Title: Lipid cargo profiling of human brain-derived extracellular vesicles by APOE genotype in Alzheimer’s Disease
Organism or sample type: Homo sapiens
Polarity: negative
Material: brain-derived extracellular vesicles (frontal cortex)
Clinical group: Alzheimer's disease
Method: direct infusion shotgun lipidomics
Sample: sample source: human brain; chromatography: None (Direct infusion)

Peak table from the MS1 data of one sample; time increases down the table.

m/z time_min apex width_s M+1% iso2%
771.517 0.06 9.0e4 4 - -
898.510 0.06 8.9e4 4 - -
824.664 0.06 8.9e4 4 - -
916.926 0.06 8.6e4 3 - -
976.930 0.06 8.6e4 4 - -
880.498 0.06 8.2e4 5 - -
801.436 0.07 1.2e5 2 - -
600.946 0.07 1.1e5 5 - -
852.940 0.07 1.1e5 5 - -
992.422 0.07 1.1e5 2 - -
902.936 0.07 1.1e5 5 - -
740.943 0.07 9.9e4 5 - -
736.506 0.07 8.3e4 4 - -
737.494 0.07 8.1e4 3 - -
807.554 0.08 1.2e5 5 - -
780.952 0.08 1.0e5 2 - -
972.836 0.08 9.7e4 5 - -
652.969 0.08 8.2e4 3 - -
615.294 0.12 9.1e2 5 - -
615.252 0.16 5.2e2 4 - -
665.265 0.18 3.6e2 3 - -
615.173 0.19 7.1e2 7 - -
615.163 0.19 6.6e2 15 - -
615.185 0.22 6.7e2 6 - -
615.137 0.25 6.7e2 2 - -
615.154 0.25 6.6e2 6 - -
615.282 0.30 6.4e2 4 - -
615.293 0.30 5.7e2 4 - -
615.402 0.30 2.8e2 3 - -
615.390 0.30 1.9e2 3 - -
615.228 0.33 6.3e2 12 - -
677.341 0.33 1.5e2 7 - -
665.262 0.36 1.7e2 5 - -
615.178 0.37 7.6e2 4 - -
615.186 0.37 7.5e2 4 - -
615.196 0.37 7.2e2 4 - -
615.206 0.37 6.1e2 4 - -
617.407 0.42 1.3e5 2 - -
733.489 0.42 9.8e4 4 - -
769.503 0.43 7.4e4 4 - -
717.528 0.44 1.1e5 22 - -
601.499 0.44 9.8e4 32 - -
673.088 0.44 9.0e4 2 - -
850.637 0.44 8.2e4 3 - -
827.521 0.44 6.6e4 3 - -
743.488 0.44 5.8e4 8 - -
621.444 0.44 1.2e5 14 - -
681.504 0.44 1.1e5 32 - -
894.626 0.44 1.0e5 21 - -
814.526 0.44 1.0e5 12 - -
902.606 0.44 1.0e5 32 - -
644.503 0.44 9.5e4 20 - -
942.810 0.44 9.1e4 32 - -
918.665 0.44 8.5e4 31 - -
884.569 0.44 8.3e4 17 - -
870.515 0.44 7.6e4 3 - -
922.659 0.44 7.2e4 2 - -
657.580 0.44 7.0e4 4 - -
631.510 0.44 6.7e4 3 - -
728.562 0.45 1.3e5 17 - -
831.525 0.45 1.2e5 14 - -
596.357 0.45 8.0e4 5 - -
607.935 0.45 7.2e4 6 77 -
935.670 0.45 5.4e4 2 - -
558.333 0.46 1.0e5 32 - -
760.443 0.46 6.1e4 4 - -
772.536 0.46 5.0e4 4 - -
674.485 0.47 1.1e5 33 - -
772.551 0.47 8.3e4 22 - -
570.966 0.47 7.2e4 6 - -
872.531 0.47 7.1e4 3 - -
986.918 0.47 6.9e4 4 - -
808.512 0.47 6.9e4 4 - -
765.554 0.47 6.7e4 4 - -
930.636 0.47 6.6e4 5 - -
812.509 0.48 1.2e5 17 - -
792.555 0.48 1.1e5 21 - -
638.953 0.48 1.1e5 25 - -
898.509 0.48 1.0e5 17 - -
917.929 0.48 8.0e4 6 - -
826.679 0.48 7.9e4 8 - -
909.637 0.48 7.9e4 3 - -
592.362 0.48 7.3e4 6 - -
636.957 0.48 6.7e4 8 - -
737.997 0.49 1.1e5 9 - -
854.522 0.49 1.1e5 21 - -
582.284 0.49 1.0e5 33 - -
810.565 0.49 9.3e4 35 - -
934.540 0.49 8.0e4 55 - -
821.517 0.49 7.7e4 27 - -
738.947 0.49 7.6e4 31 - -
564.331 0.49 7.4e4 7 - -
627.453 0.49 6.7e4 5 - -
743.442 0.50 9.0e4 21 - -
808.057 0.50 7.2e4 5 - -
580.964 0.51 1.1e5 31 - -
838.941 0.51 7.2e4 6 - -
581.435 0.51 1.1e5 23 - -
841.581 0.51 9.9e4 32 - -
590.952 0.51 8.4e4 20 - -
